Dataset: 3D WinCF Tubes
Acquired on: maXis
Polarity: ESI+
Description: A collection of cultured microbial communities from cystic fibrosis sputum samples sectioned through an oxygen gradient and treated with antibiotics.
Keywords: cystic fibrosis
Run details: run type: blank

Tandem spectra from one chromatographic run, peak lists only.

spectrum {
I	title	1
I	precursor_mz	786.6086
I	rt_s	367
m/z & I \\
727.5139 & 7 \\
673.0640 & 9 \\
655.0284 & 8 \\
614.0535 & 9 \\
611.9917 & 7 \\
606.5405 & 8 \\
606.4475 & 9 \\
605.5644 & 13 \\
481.0421 & 9 \\
478.0951 & 7 \\
417.9124 & 8 \\
413.9840 & 7 \\
380.9282 & 7 \\
374.0651 & 10 \\
339.1429 & 7 \\
265.2462 & 8 \\
213.1603 & 8 \\
195.0211 & 12 \\
185.0751 & 8 \\
184.0736 & 100 \\
176.0652 & 11 \\
175.0487 & 8 \\
167.0366 & 10 \\
162.0517 & 9 \\
154.1638 & 8 \\
140.9609 & 8 \\
129.1022 & 8 \\
120.9940 & 9 \\
}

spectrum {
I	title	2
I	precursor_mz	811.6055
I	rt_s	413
m/z & I \\
784.5545 & 9 \\
716.7023 & 11 \\
627.5201 & 8 \\
614.6154 & 8 \\
605.5454 & 8 \\
569.0839 & 9 \\
550.8102 & 8 \\
522.9333 & 9 \\
509.2462 & 8 \\
484.2737 & 8 \\
471.9775 & 11 \\
441.2292 & 10 \\
417.7701 & 9 \\
407.0526 & 8 \\
379.9510 & 9 \\
361.7879 & 10 \\
329.2263 & 9 \\
215.0509 & 12 \\
208.0170 & 10 \\
207.9930 & 18 \\
185.0716 & 11 \\
184.0721 & 100 \\
176.1575 & 9 \\
155.1080 & 9 \\
146.9842 & 9 \\
125.0041 & 9 \\
110.0180 & 11 \\
107.9676 & 10 \\
}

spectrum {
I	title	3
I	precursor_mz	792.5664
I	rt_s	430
m/z & I \\
789.6152 & 14 \\
788.6194 & 13 \\
775.6104 & 9 \\
734.1558 & 8 \\
689.0934 & 10 \\
656.9781 & 10 \\
644.6605 & 9 \\
606.5489 & 16 \\
605.5517 & 38 \\
601.9911 & 9 \\
567.3922 & 11 \\
535.9918 & 10 \\
449.9864 & 11 \\
358.1748 & 11 \\
291.9851 & 10 \\
266.2475 & 9 \\
266.1178 & 9 \\
215.0567 & 8 \\
185.9868 & 9 \\
185.0769 & 28 \\
184.0732 & 100 \\
166.0617 & 9 \\
164.0035 & 9 \\
145.9943 & 9 \\
135.1131 & 12 \\
130.0775 & 12 \\
121.1011 & 11 \\
83.0890 & 12 \\
}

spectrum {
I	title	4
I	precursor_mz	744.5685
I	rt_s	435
m/z & I \\
702.4579 & 7 \\
652.9841 & 27 \\
626.5389 & 9 \\
605.5489 & 34 \\
604.5316 & 11 \\
603.5397 & 36 \\
549.4809 & 9 \\
508.0128 & 10 \\
487.2656 & 7 \\
482.3504 & 8 \\
424.6726 & 8 \\
347.3032 & 7 \\
333.2199 & 8 \\
320.2600 & 7 \\
309.2992 & 8 \\
277.1082 & 9 \\
265.2459 & 7 \\
263.2296 & 9 \\
195.0043 & 8 \\
186.0805 & 10 \\
185.9867 & 7 \\
184.0730 & 100 \\
169.0515 & 7 \\
148.8397 & 10 \\
109.0961 & 8 \\
104.1110 & 12 \\
97.0957 & 10 \\
70.0410 & 7 \\
}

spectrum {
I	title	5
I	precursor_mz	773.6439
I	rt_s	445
m/z & I \\
701.4468 & 8 \\
632.5639 & 9 \\
629.5528 & 7 \\
603.5249 & 8 \\
603.4205 & 7 \\
598.4113 & 8 \\
592.5370 & 11 \\
578.4969 & 7 \\
572.7358 & 7 \\
533.8351 & 10 \\
522.8102 & 7 \\
484.9647 & 8 \\
450.8087 & 10 \\
386.7734 & 7 \\
377.9617 & 8 \\
366.8376 & 7 \\
347.1106 & 11 \\
328.7717 & 8 \\
321.2034 & 9 \\
296.8829 & 9 \\
247.2479 & 7 \\
234.0418 & 10 \\
195.0062 & 19 \\
190.0041 & 8 \\
185.0781 & 9 \\
184.0748 & 100 \\
125.0240 & 9 \\
87.0397 & 7 \\
}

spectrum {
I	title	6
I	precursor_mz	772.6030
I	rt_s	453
m/z & I \\
769.6044 & 11 \\
733.5150 & 10 \\
634.5659 & 11 \\
633.5619 & 12 \\
631.5576 & 8 \\
630.0023 & 9 \\
629.5552 & 11 \\
628.5486 & 14 \\
607.3484 & 9 \\
535.3109 & 8 \\
498.0979 & 8 \\
474.3167 & 8 \\
342.3094 & 9 \\
339.2893 & 9 \\
334.0154 & 8 \\
313.2731 & 9 \\
212.1109 & 11 \\
203.0583 & 9 \\
195.0077 & 9 \\
185.1582 & 10 \\
184.1695 & 8 \\
184.0729 & 100 \\
165.1613 & 8 \\
142.0747 & 9 \\
124.1189 & 9 \\
119.0883 & 10 \\
95.0838 & 9 \\
44.9709 & 9 \\
}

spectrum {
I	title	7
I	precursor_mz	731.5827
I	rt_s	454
m/z & I \\
594.2420 & 9 \\
592.5666 & 7 \\
591.5313 & 12 \\
590.5438 & 7 \\
588.5475 & 7 \\
541.2417 & 9 \\
484.2212 & 7 \\
412.8522 & 8 \\
409.7481 & 8 \\
392.2977 & 9 \\
339.3442 & 7 \\
339.2913 & 14 \\
337.2857 & 13 \\
319.2935 & 8 \\
313.2590 & 9 \\
308.2969 & 8 \\
305.2505 & 8 \\
277.2904 & 9 \\
253.3016 & 8 \\
253.2795 & 7 \\
241.1937 & 7 \\
218.9601 & 9 \\
186.0736 & 8 \\
184.0726 & 100 \\
140.0678 & 7 \\
137.1308 & 9 \\
111.0692 & 8 \\
99.1159 & 7 \\
}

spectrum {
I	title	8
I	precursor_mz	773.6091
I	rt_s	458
m/z & I \\
771.5243 & 9 \\
768.5897 & 9 \\
723.5084 & 10 \\
628.5433 & 13 \\
615.4039 & 9 \\
603.5330 & 10 \\
601.4984 & 19 \\
575.5176 & 9 \\
567.1505 & 11 \\
372.9200 & 11 \\
342.3117 & 9 \\
339.2883 & 9 \\
335.3243 & 9 \\
296.9892 & 8 \\
281.8404 & 9 \\
278.1748 & 10 \\
265.2428 & 9 \\
264.2725 & 9 \\
227.1267 & 12 \\
209.0733 & 10 \\
199.0474 & 12 \\
193.1489 & 9 \\
185.0771 & 17 \\
184.0736 & 100 \\
155.1773 & 9 \\
139.8584 & 10 \\
133.1010 & 8 \\
123.1154 & 12 \\
}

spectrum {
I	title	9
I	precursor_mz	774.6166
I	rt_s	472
m/z & I \\
765.5181 & 10 \\
725.5207 & 10 \\
670.1224 & 10 \\
635.5377 & 9 \\
631.5651 & 11 \\
603.5208 & 13 \\
591.5509 & 10 \\
566.2092 & 9 \\
547.3634 & 15 \\
547.1216 & 10 \\
450.9737 & 10 \\
349.1212 & 10 \\
342.1624 & 11 \\
339.2893 & 9 \\
330.9345 & 13 \\
320.3351 & 12 \\
291.2315 & 11 \\
262.1474 & 14 \\
254.8225 & 11 \\
247.0544 & 9 \\
204.0850 & 11 \\
194.9989 & 13 \\
189.1585 & 9 \\
185.0730 & 23 \\
184.0982 & 9 \\
184.0724 & 100 \\
181.9802 & 11 \\
121.1208 & 13 \\
}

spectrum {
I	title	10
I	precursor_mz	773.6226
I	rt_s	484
m/z & I \\
770.5921 & 10 \\
720.1177 & 7 \\
661.6027 & 8 \\
633.5696 & 8 \\
631.5596 & 11 \\
629.5466 & 11 \\
603.5325 & 8 \\
591.5510 & 14 \\
591.5075 & 9 \\
586.5196 & 8 \\
507.2610 & 9 \\
478.3603 & 9 \\
431.1164 & 8 \\
408.8795 & 8 \\
392.2860 & 9 \\
342.9313 & 8 \\
341.3135 & 8 \\
331.2818 & 10 \\
186.0845 & 8 \\
185.0746 & 22 \\
184.0733 & 100 \\
168.0685 & 9 \\
164.0035 & 9 \\
155.0091 & 11 \\
146.9829 & 8 \\
104.1010 & 7 \\
81.0684 & 10 \\
65.0956 & 7 \\
}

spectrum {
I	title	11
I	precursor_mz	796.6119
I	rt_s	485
m/z & I \\
758.6370 & 12 \\
654.5527 & 14 \\
627.5252 & 13 \\
626.2561 & 11 \\
607.5984 & 12 \\
607.5475 & 12 \\
605.5325 & 11 \\
603.5308 & 11 \\
537.5117 & 11 \\
521.3846 & 12 \\
464.2149 & 12 \\
405.3060 & 14 \\
392.9674 & 12 \\
339.3040 & 13 \\
328.9343 & 12 \\
249.1648 & 11 \\
212.0039 & 13 \\
203.0329 & 14 \\
198.9886 & 15 \\
194.9962 & 24 \\
185.0757 & 15 \\
184.1000 & 17 \\
184.0731 & 100 \\
159.1146 & 13 \\
157.1149 & 16 \\
146.9858 & 19 \\
86.0929 & 16 \\
81.0576 & 16 \\
}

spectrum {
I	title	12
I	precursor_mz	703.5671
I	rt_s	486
m/z & I \\
701.3582 & 13 \\
669.0218 & 13 \\
606.5756 & 11 \\
604.5155 & 12 \\
602.4450 & 10 \\
565.5472 & 12 \\
563.1956 & 12 \\
452.2834 & 13 \\
448.5330 & 11 \\
372.9856 & 14 \\
364.2650 & 15 \\
342.3095 & 11 \\
341.2989 & 11 \\
340.3005 & 11 \\
339.2867 & 12 \\
339.1393 & 10 \\
337.2712 & 24 \\
308.2935 & 10 \\
282.2779 & 10 \\
278.1385 & 11 \\
270.1443 & 11 \\
217.9260 & 11 \\
185.0789 & 18 \\
184.1075 & 14 \\
184.0725 & 100 \\
178.8722 & 10 \\
162.0517 & 10 \\
122.1052 & 12 \\
}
